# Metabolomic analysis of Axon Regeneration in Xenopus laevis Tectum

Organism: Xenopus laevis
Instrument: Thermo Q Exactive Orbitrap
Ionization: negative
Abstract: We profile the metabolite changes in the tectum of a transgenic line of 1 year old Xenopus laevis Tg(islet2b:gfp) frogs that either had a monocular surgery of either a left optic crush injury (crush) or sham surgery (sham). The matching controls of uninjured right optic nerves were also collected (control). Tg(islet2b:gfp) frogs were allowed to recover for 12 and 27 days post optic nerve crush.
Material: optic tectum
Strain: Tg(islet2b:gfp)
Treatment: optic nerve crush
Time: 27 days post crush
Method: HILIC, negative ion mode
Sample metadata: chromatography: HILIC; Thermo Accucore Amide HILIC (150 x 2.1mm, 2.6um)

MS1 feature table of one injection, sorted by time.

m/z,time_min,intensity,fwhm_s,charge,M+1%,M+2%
105.0182,9.43,3.5e4,6,-,-,-
102.9557,9.43,2.5e4,9,-,-,-
180.9725,9.43,2.3e4,3,-,-,-
82.9707,9.43,2.3e4,5,-,-,-
172.0874,9.43,2.2e4,6,1,13,-
208.0644,9.43,1.7e4,7,-,-,-
158.9778,9.43,1.5e4,4,-,-,-
248.9606,9.43,8.4e3,4,-,-,-
93.0067,9.43,7.4e3,9,-,-,-
119.0339,9.43,6.1e3,4,-,-,-
210.0614,9.43,5.7e3,12,-,-,-
174.9555,9.43,5.5e3,16,-,-,-
127.0003,9.43,4.8e3,6,-,-,-
194.9882,9.43,2.5e3,6,-,-,-
384.9359,9.43,1.3e3,6,-,-,-
70.6133,9.43,5.4e2,10,-,-,-
158.9903,9.47,2.1e3,13,-,-,-
264.9348,9.47,1.1e3,14,-,-,-
190.9280,9.49,1.1e4,14,-,-,-
421.2270,9.49,3.9e3,6,-,-,-
87.7226,9.49,1.2e3,8,-,-,-
91.8758,9.49,1.1e3,57,-,-,-
324.3663,9.52,6.2e2,8,-,-,-
87.7177,9.56,1.7e3,15,-,-,-
105.0180,9.57,4.2e3,3,-,-,-
172.0873,9.59,2.7e4,4,-,-,-
180.9725,9.59,2.1e4,4,-,-,-
208.0644,9.59,1.7e4,5,-,-,-
158.9777,9.59,1.3e4,6,-,-,-
132.8669,9.59,1.1e4,6,-,-,-
134.8639,9.59,7.7e3,4,-,-,-
128.9585,9.59,7.3e3,4,-,-,-
248.9606,9.59,6.7e3,4,-,-,-
421.2272,9.59,6.6e3,6,-,-,-
174.9555,9.59,5.0e3,5,-,-,-
127.0002,9.59,3.9e3,6,-,-,-
87.7202,9.59,1.4e3,35,-,-,-
789.4305,9.59,1.4e3,10,-,-,-
208.0643,9.71,2.3e4,7,-,-,-
158.9777,9.71,2.0e4,6,-,-,-
248.9605,9.71,9.7e3,6,-,-,-
128.9586,9.71,9.5e3,6,-,-,-
87.7179,9.80,1.4e3,25,-,-,-
87.7215,9.82,9.6e2,10,-,-,-
993.7150,9.84,9.1e2,10,-,-,-
789.4641,9.85,1.6e3,9,-,-,-
160.8412,9.87,2.0e4,6,-,-,-
162.8383,9.87,2.0e4,5,-,-,-
102.9555,9.92,1.3e3,9,-,-,-
112.9845,9.94,3.6e4,8,1,11,-
82.9706,9.94,2.0e3,9,-,-,-
87.7195,9.96,1.5e3,18,-,-,-
87.7184,9.96,1.4e3,13,-,-,-
80.9736,9.97,3.4e4,4,-,-,-
208.0644,9.97,2.6e4,8,-,-,-
105.0182,9.97,2.5e4,4,-,-,-
180.9725,9.97,2.3e4,4,-,-,-
170.8702,9.97,1.9e4,7,-,-,-
158.9777,9.97,1.7e4,6,-,-,-
190.9280,9.97,1.5e4,9,-,-,-
188.9713,9.97,1.3e4,12,-,-,-
127.0003,9.97,1.3e4,4,-,-,-
128.9585,9.97,1.1e4,7,-,-,-
248.9606,9.97,1.0e4,5,-,-,-
242.9436,9.97,9.4e3,7,-,-,-
119.0339,9.97,8.6e3,7,-,-,-
210.0615,9.97,8.1e3,6,-,-,-
172.9935,9.97,6.3e3,9,-,-,-
218.0932,9.97,5.9e3,12,-,-,-
316.9481,9.97,4.1e3,7,-,-,-
194.9883,9.97,3.5e3,7,-,-,-
262.9763,9.97,3.3e3,7,-,-,-
196.9466,9.97,3.0e3,6,-,-,-
264.9346,9.97,2.6e3,7,-,-,-
158.9903,9.97,2.3e3,12,-,-,-
330.9640,9.97,2.1e3,8,-,-,-
87.7157,9.99,1.2e3,35,-,-,-
789.4633,10.01,1.5e3,16,-,-,-
421.2271,10.03,7.0e3,12,-,-,-
180.9724,10.04,1.9e4,4,-,-,-
92.0058,10.04,1.3e4,12,-,-,-
134.8638,10.04,6.9e3,9,-,-,-
248.9605,10.04,6.0e3,4,-,-,-
174.9554,10.13,6.2e3,5,-,-,-
87.7191,10.13,1.3e3,12,-,-,-
789.4433,10.17,1.6e3,9,-,-,-
87.7171,10.17,1.2e3,14,-,-,-
80.9735,10.20,6.0e3,4,-,-,-
87.7138,10.20,1.5e3,20,-,-,-
105.0181,10.24,1.9e4,4,-,-,-
172.0873,10.24,1.2e4,8,-,-,-
174.9554,10.24,8.2e3,6,-,-,-
180.9725,10.24,7.4e3,6,-,-,-
119.0339,10.24,4.6e3,4,-,-,-
87.7196,10.31,1.4e3,8,-,-,-
87.7177,10.32,1.2e3,13,-,-,-
87.7177,10.36,1.2e3,16,-,-,-
127.0002,10.38,8.1e3,3,-,-,-
82.9707,10.39,3.4e4,6,-,-,-
421.2272,10.39,1.6e4,6,-,-,-
119.0339,10.39,1.5e4,5,-,-,-
128.9586,10.39,1.0e4,4,-,-,-
248.9606,10.39,7.6e3,8,-,-,-
158.9902,10.39,2.8e3,7,-,-,-
208.0644,10.43,3.5e4,6,-,-,-
188.9712,10.43,3.2e4,4,-,-,-
242.9435,10.43,1.7e4,6,-,-,-
134.8639,10.43,1.2e4,6,-,-,-
113.9879,10.43,4.3e3,6,-,-,-
310.9313,10.43,2.7e3,5,-,-,-
262.9765,10.43,2.6e3,6,-,-,-
316.9481,10.43,2.6e3,8,-,-,-
789.4910,10.43,2.3e3,6,-,-,-
87.7219,10.43,1.7e3,12,-,-,-
87.7216,10.43,1.3e3,12,-,-,-
344.9793,10.43,1.2e3,18,-,-,-
789.4662,10.48,1.6e3,24,-,-,-
91.0024,10.52,3.2e4,4,-,-,-
80.9736,10.52,3.8e3,5,-,-,-
87.7188,10.52,1.5e3,21,-,-,-
87.7206,10.52,1.5e3,14,-,-,-
180.9724,10.57,1.3e4,4,-,-,-
105.0182,10.57,4.4e3,5,-,-,-
208.0644,10.64,3.6e4,8,-,-,-
188.9712,10.64,3.4e4,12,-,-,-
180.9725,10.64,2.5e4,5,-,-,-
132.8669,10.64,2.0e4,9,-,-,-
242.9435,10.64,1.6e4,12,-,-,-
119.0339,10.64,1.5e4,8,-,-,-
127.0003,10.64,1.4e4,4,-,-,-
128.9585,10.64,1.2e4,4,-,-,-
158.9778,10.64,1.0e4,9,-,-,-
248.9606,10.64,8.1e3,4,-,-,-
113.9879,10.64,3.7e3,4,-,-,-
316.9482,10.64,2.5e3,6,-,-,-
87.7222,10.67,1.2e3,28,-,-,-
91.0024,10.74,2.8e4,4,-,-,-
87.7202,10.81,1.4e3,5,-,-,-
172.0873,10.83,3.6e4,6,-,-,-
180.9724,10.83,1.3e4,5,-,-,-
127.0002,10.83,8.3e3,4,-,-,-
421.2271,10.83,7.8e3,5,-,-,-
128.9586,10.83,6.5e3,8,-,-,-
119.0339,10.83,5.5e3,4,-,-,-
248.9605,10.83,4.8e3,4,-,-,-
87.7254,10.86,1.6e3,7,-,-,-
993.8499,10.86,8.9e2,8,-,-,-
174.9554,10.95,1.3e4,4,-,-,-
188.9712,10.95,3.5e3,5,-,-,-
91.0024,10.99,3.5e4,4,-,-,-
87.7159,10.99,1.4e3,20,-,-,-
180.9724,11.06,1.3e4,4,-,-,-
248.9606,11.06,6.5e3,7,-,-,-
105.0181,11.06,5.5e3,5,-,-,-
789.4802,11.09,9.8e2,13,-,-,-
993.8539,11.09,7.0e2,10,-,-,-
172.0873,11.11,3.0e4,4,1,14,-
127.0003,11.11,1.2e4,5,-,-,-
789.4663,11.16,1.4e3,25,-,-,-
82.9707,11.18,3.4e4,9,-,-,-
208.0644,11.18,3.2e4,7,-,-,-
119.0339,11.18,2.3e4,5,-,-,-
102.9557,11.18,2.1e4,8,-,-,-
421.2272,11.18,1.4e4,7,-,-,-
128.9586,11.18,8.8e3,7,-,-,-
218.0933,11.18,8.0e3,6,-,-,-
248.9606,11.18,6.9e3,5,-,-,-
194.9882,11.18,5.4e3,5,-,-,-
158.9905,11.18,3.0e3,6,-,-,-
344.9795,11.18,1.9e3,15,-,-,-
87.7166,11.20,1.5e3,13,-,-,-
87.7178,11.21,1.4e3,27,-,-,-
208.0644,11.30,2.8e4,5,-,-,-
132.8669,11.30,2.2e4,8,-,-,-
127.0003,11.30,1.9e4,6,-,-,-
180.9725,11.30,1.9e4,4,-,-,-
242.9436,11.30,1.4e4,10,-,-,-
248.9605,11.30,9.4e3,5,-,-,-
128.9586,11.30,8.8e3,4,-,-,-
119.0339,11.30,8.1e3,8,-,-,-
194.9882,11.30,4.8e3,8,-,-,-
87.7210,11.30,1.9e3,12,-,-,-
87.7205,11.35,1.3e3,34,-,-,-
87.7185,11.41,1.4e3,9,-,-,-
87.7201,11.41,1.3e3,53,-,-,-
105.0181,11.42,9.7e3,4,-,-,-
87.7184,11.42,1.4e3,22,-,-,-
208.0644,11.46,3.7e4,6,-,-,-
132.8669,11.46,2.7e4,4,-,-,-
180.9725,11.46,2.4e4,6,-,-,-
188.9712,11.46,2.2e4,4,-,-,-
210.0615,11.46,1.3e4,5,-,-,-
235.0836,11.46,1.2e4,4,-,-,-
248.9606,11.46,1.0e4,5,-,-,-
242.9436,11.46,9.5e3,4,-,-,-
128.9586,11.46,7.5e3,5,-,-,-
256.9594,11.46,6.2e3,5,-,-,-
158.9777,11.46,6.1e3,6,-,-,-
130.9563,11.46,5.2e3,7,-,-,-
256.0497,11.46,5.1e3,4,-,-,-
